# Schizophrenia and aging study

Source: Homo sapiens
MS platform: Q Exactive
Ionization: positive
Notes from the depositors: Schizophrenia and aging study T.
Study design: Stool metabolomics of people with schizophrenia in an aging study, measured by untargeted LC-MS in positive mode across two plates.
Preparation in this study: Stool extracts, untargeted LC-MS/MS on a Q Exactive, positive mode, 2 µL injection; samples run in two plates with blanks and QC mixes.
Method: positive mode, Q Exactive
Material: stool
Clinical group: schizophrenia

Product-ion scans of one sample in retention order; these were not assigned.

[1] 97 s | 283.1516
56.946	5
60.063	5
68.091	5
69.070	7
80.948	9
82.999	6
89.060	10
135.132	8
148.949	6
161.834	7
164.930	12
206.088	6
265.139	7
266.867	7
283.151	100

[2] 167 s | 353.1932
76.011	2
85.065	1
89.060	3
91.889	3
95.086	2
101.060	2
102.048	1
133.086	3
137.097	2
141.024	1
270.979	2
326.969	2
333.402	1
335.182	3
353.193	100

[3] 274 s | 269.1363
54.083	5
54.928	6
55.055	7
55.999	6
57.070	15
60.045	13
69.070	18
70.074	8
71.086	14
83.086	17
95.085	11
97.065	7
97.101	11
111.117	10
121.102	7
173.007	6
179.189	8
226.253	16
254.105	15
269.136	100

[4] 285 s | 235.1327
57.070	10
72.081	4
86.097	9
90.977	12
93.070	7
95.086	6
102.948	5
113.964	13
119.069	6
119.086	5
121.101	6
126.128	13
161.060	7
172.978	14
179.070	5
193.086	6
217.122	7
219.140	6
231.077	6
235.133	100

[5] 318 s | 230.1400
56.910	4
59.924	4
60.028	5
71.011	5
88.102	5
91.887	7
91.890	11
94.902	5
95.086	9
109.101	6
148.087	6
156.935	5
162.116	5
168.897	5
177.128	6
191.814	6
193.870	6
193.879	7
197.807	5
212.165	6
216.091	6
230.140	100

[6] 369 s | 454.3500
58.982	5
66.070	5
86.863	6
87.044	6
89.060	14
89.862	5
90.977	11
133.086	7
210.080	6
212.201	9
225.975	6
255.232	17
379.004	7
454.350	100

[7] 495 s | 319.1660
90.977	3
91.888	2
182.895	3
184.889	50
252.876	8
319.166	100

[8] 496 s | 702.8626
90.977	69
158.964	76
226.951	100
227.955	3
294.938	4
362.926	9

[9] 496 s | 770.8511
90.977	48
91.888	9
158.964	52
226.951	100
227.954	5
362.926	16
430.914	3

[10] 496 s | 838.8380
78.014	3
90.977	41
91.991	3
115.863	3
122.889	3
139.885	3
142.055	4
158.964	63
226.951	100
227.111	3
227.954	6
294.938	4
325.393	3
362.926	18
430.913	7
431.920	4
465.794	4
534.167	4
622.558	4
667.962	3

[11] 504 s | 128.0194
77.001	12
82.065	3
84.044	8
85.007	16
86.006	100
87.055	4
88.952	6
95.012	8
98.014	5
100.024	8
105.003	7
111.968	61
112.967	19
118.035	9
128.019	6
